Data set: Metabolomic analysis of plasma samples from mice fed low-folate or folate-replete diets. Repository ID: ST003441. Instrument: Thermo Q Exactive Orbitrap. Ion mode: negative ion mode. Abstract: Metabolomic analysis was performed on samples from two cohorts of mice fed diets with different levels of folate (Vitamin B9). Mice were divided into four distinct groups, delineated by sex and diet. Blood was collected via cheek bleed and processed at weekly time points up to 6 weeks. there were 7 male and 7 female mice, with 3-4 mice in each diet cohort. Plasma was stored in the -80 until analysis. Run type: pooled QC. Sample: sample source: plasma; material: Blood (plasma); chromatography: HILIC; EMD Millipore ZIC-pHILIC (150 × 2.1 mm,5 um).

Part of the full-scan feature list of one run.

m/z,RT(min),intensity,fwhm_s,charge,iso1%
415.133,7.70,6.6e4,11,-,-
217.120,7.70,6.6e4,14,-,-
421.080,7.70,5.7e4,13,-,-
409.125,7.70,4.7e4,11,-,-
236.025,7.70,3.4e4,13,-,-
392.147,7.70,2.4e4,7,-,-
140.072,7.72,1.3e5,129,-,-
218.023,7.72,8.7e4,15,-,-
869.920,7.72,7.7e4,17,-,-
442.038,7.72,5.8e4,15,-,-
966.243,7.72,5.5e4,15,3,198
227.093,7.72,5.2e4,129,-,-
323.988,7.72,3.7e4,19,-,-
336.022,7.72,3.7e4,14,-,-
521.945,7.72,3.1e4,12,-,-
363.057,7.72,3.1e4,15,-,-
260.040,7.72,2.9e4,11,-,-
301.996,7.72,2.8e4,9,-,-
228.050,7.72,2.6e4,13,-,-
258.045,7.72,2.3e4,10,-,-
168.078,7.74,1.6e5,15,-,-
286.971,7.74,1.5e5,12,-,-
208.994,7.74,1.2e5,13,-,-
136.864,7.74,8.1e4,122,-,-
966.467,7.74,8.0e4,24,3,110
391.093,7.74,5.5e4,19,-,-
403.178,7.74,5.4e4,13,-,-
870.019,7.74,5.0e4,27,-,-
304.982,7.74,5.0e4,13,-,-
342.044,7.74,3.9e4,14,-,-
278.985,7.74,3.1e4,14,-,-
302.056,7.74,3.0e4,13,-,-
396.168,7.74,2.7e4,68,-,-
319.068,7.74,2.7e4,8,-,-
243.045,7.74,2.5e4,17,-,-
285.975,7.76,3.5e4,11,-,-
207.997,7.76,3.1e4,11,-,-
318.041,7.76,3.1e4,18,-,-
84.009,7.76,3.0e4,169,-,-
356.963,7.76,2.7e4,8,-,-
280.027,7.76,2.6e4,18,-,-
119.035,7.78,9.1e4,17,-,-
966.355,7.78,7.0e4,18,3,133
155.002,7.78,5.9e4,14,-,-
869.619,7.78,4.7e4,36,-,-
364.949,7.78,4.3e4,11,-,-
88.041,7.78,3.7e4,29,-,-
172.071,7.78,2.9e4,15,-,-
97.030,7.78,2.6e4,23,-,-
330.998,7.78,2.5e4,14,-,-
212.024,7.80,2.7e5,13,-,-
215.093,7.80,7.9e4,72,-,-
253.020,7.80,3.7e4,13,-,-
227.104,7.80,2.5e4,14,-,-
229.072,7.82,5.6e4,126,-,-
360.124,7.82,4.9e4,31,-,-
324.073,7.84,1.4e5,13,-,-
189.077,7.84,5.4e4,87,-,-
289.105,7.84,3.9e4,20,-,-
277.932,7.84,2.6e4,29,-,-
236.174,7.84,2.3e4,26,-,-
219.052,7.88,1.5e5,13,-,-
216.088,7.88,4.7e4,14,-,-
246.099,7.88,3.8e4,11,-,-
245.044,7.88,2.4e4,10,-,-
159.078,7.90,5.7e4,14,-,-
154.063,7.90,3.9e4,74,-,-
341.173,7.90,3.1e4,7,-,-
184.062,7.92,5.1e4,142,-,-
216.100,7.92,3.8e4,14,-,-
193.072,7.92,2.7e4,12,-,-
166.047,7.92,2.4e4,23,-,-
101.025,7.94,1.9e5,16,-,-
222.099,7.94,8.2e4,13,-,-
283.069,7.94,3.7e4,12,-,-
327.161,7.94,2.5e4,10,-,-
167.014,7.96,5.3e4,12,-,-
246.982,7.96,3.2e4,14,-,-
141.017,7.96,2.9e4,12,-,-
206.031,7.96,2.9e4,26,-,-
172.062,7.96,2.4e4,17,-,-
290.069,7.98,3.7e4,13,-,-
229.049,7.98,3.3e4,11,-,-
83.014,7.98,2.6e4,24,-,-
136.937,8.00,3.3e4,88,-,-
118.051,8.00,3.2e4,94,-,-
156.944,8.02,1.3e5,88,-,-
299.069,8.02,4.1e4,10,-,-
294.889,8.02,3.9e4,76,-,-
343.116,8.02,3.1e4,11,-,-
313.069,8.04,1.6e5,12,1,14
242.115,8.04,1.2e5,18,-,-
116.960,8.04,3.8e4,61,-,-
283.031,8.06,1.6e5,16,-,-
215.033,8.06,8.7e4,17,-,-
360.012,8.06,8.4e4,14,-,-
215.057,8.06,7.3e4,89,-,-
251.078,8.06,6.7e4,11,-,-
282.034,8.06,4.4e4,16,-,-
148.992,8.06,3.3e4,14,-,-
